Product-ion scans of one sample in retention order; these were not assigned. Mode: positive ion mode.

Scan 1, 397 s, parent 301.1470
165.9833/100 166.9897/42 88.0795/19 275.1194/17
287.1704/15 118.0475/12 182.9201/10 133.0035/9
135.0213/9 102.0359/8

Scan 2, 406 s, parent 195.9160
138.9573/100 181.0908/18 194.1024/14 120.9478/12
156.9754/10 72.9423/8 166.0886/7 78.9900/7
102.0959/6 109.0619/6

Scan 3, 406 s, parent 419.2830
166.0795/100 198.0531/98 109.1067/92 173.1386/59
73.0302/57 93.0719/55 151.1448/55 333.1735/53
174.0965/51 273.8171/51

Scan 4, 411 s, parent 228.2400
228.2379/100 116.1109/10 102.0938/10 98.9611/6
104.9598/6 141.0641/6 95.0941/5 105.0722/5
109.1094/5 226.2286/5

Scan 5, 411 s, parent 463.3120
463.3116/100 145.0987/11 347.8263/8 209.0440/8
377.1888/7 174.1412/7 336.3141/7 394.1057/6
199.1059/5 215.1007/5

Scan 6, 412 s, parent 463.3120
463.3129/100 377.2077/10 347.8120/9 337.1734/6
358.8897/5 199.1060/5 111.0463/3 296.0807/3
127.0367/3 188.0574/3

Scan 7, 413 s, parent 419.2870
91.0580/100 419.2874/43 184.9532/15 92.0631/9
121.0132/5 333.1784/5 380.0571/5 193.1002/3
310.0714/3 256.0214/3

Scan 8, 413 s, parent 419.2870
91.0576/100 419.2875/39 184.9527/14 92.0589/7
121.0142/6 256.0228/4 185.9601/4 200.1231/3
277.0153/3 142.0703/2

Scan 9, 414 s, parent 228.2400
228.2369/100 116.1132/15 130.1314/12 214.1041/10
144.1467/10 129.8980/7 131.9208/6 142.0683/6
202.1211/6 209.8874/5

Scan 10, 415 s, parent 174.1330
144.0855/100 117.0623/49 91.0578/42 158.1013/42
130.0702/40 143.0766/29 118.0680/28 145.0900/19
115.0565/18 132.0851/17

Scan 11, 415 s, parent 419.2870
91.0584/100 419.2864/76 184.9562/14 121.0161/6
256.0119/4 333.1683/4 160.0990/3 185.9600/3
293.1490/3 317.2207/3

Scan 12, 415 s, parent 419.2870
419.2871/100 91.0586/73 184.9512/10 293.1446/8
333.1762/5 155.0750/4 165.0849/3 186.9509/3
92.0616/2 185.9730/2

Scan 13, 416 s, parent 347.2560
174.1326/100 132.0846/25 144.0860/11 159.1074/10
158.1013/9 175.1363/8 118.0700/8 347.2554/8
145.0911/7 117.0620/5

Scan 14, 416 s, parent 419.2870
419.2868/100 91.0581/32 184.9541/5 293.1402/4
294.1446/3 142.0635/3 333.1704/3 256.0261/2
241.9136/2 112.0518/2

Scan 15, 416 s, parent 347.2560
174.1328/100 132.0846/28 158.1013/14 144.0860/12
175.1371/10 159.1084/9 347.2584/7 317.2069/7
118.0693/7 145.0927/6

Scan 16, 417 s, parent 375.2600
149.0268/100 91.0647/62 165.1341/59 325.0691/56
116.9126/52 135.1239/52 98.0391/51 144.0829/51
287.8576/48 334.1567/48

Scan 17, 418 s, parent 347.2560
174.1327/100 132.0843/29 158.1008/12 175.1366/10
144.0866/9 159.1086/9 317.2073/9 347.2562/8
145.0912/8 118.0692/7

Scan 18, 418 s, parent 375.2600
375.2547/100 363.2032/18 149.0286/15 127.0413/9
301.1513/9 158.0947/5 107.0910/5 289.8688/4
129.0773/4 173.1094/4

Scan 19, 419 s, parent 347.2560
174.1336/100 132.0854/25 175.1371/14 159.1078/12
158.1010/10 118.0687/9 317.2088/8 144.0844/8
145.0931/7 347.2576/7

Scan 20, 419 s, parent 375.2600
375.2594/100 249.1156/13 159.1226/3 177.0901/3
157.0717/2 254.9475/2 287.9955/2 287.8590/2
171.1126/2 135.0831/2

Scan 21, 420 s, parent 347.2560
174.1329/100 132.0845/32 175.1367/13 118.0689/9
158.1001/9 144.0862/9 159.1094/8 347.2585/8
317.2080/7 145.0888/6

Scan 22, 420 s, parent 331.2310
301.1769/100 158.1027/44 315.1928/42 171.1089/30
302.1797/23 300.1628/17 316.2014/16 285.1456/15
260.1347/10 195.1035/7

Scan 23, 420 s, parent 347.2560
174.1332/100 132.0854/29 144.0854/14 118.0695/13
175.1367/10 347.2582/10 158.1022/10 317.2110/9
159.1089/9 145.0941/9

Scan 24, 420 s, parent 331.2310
301.1779/100 158.0997/58 316.1989/33 315.1937/33
286.1565/14 299.1755/14 171.1121/13 302.1809/13
170.0996/10 184.1039/8

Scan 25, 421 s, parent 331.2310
301.1758/100 158.0993/25 316.1953/23 302.1809/21
315.1967/20 171.1069/17 317.2027/13 299.1622/9
300.1732/9 184.1185/8

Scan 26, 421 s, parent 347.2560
174.1329/100 132.0848/30 158.1016/12 175.1349/10
144.0849/9 118.0694/8 159.1083/8 317.2079/7
145.0932/7 134.1010/5

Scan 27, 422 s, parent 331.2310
301.1772/100 315.1938/60 158.1020/41 300.1720/26
316.1971/25 172.1156/23 302.1751/21 157.0925/15
171.1095/12 258.1352/8

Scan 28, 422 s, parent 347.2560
174.1328/100 132.0854/30 175.1365/13 158.1021/10
347.2561/9 159.1069/8 144.0838/8 145.0912/7
118.0678/6 317.2080/6

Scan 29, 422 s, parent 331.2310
301.1764/100 158.1031/40 315.1927/34 316.2025/29
302.1864/26 171.1109/18 174.1310/13 172.1114/12
157.0913/11 258.1325/9

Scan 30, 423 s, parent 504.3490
174.1331/100 132.0838/15 175.1351/11 159.1094/5
144.0859/2 331.2203/2

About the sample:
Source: Rhizoctonia solani
Instrument: Xevo G2 Q-Tof
Study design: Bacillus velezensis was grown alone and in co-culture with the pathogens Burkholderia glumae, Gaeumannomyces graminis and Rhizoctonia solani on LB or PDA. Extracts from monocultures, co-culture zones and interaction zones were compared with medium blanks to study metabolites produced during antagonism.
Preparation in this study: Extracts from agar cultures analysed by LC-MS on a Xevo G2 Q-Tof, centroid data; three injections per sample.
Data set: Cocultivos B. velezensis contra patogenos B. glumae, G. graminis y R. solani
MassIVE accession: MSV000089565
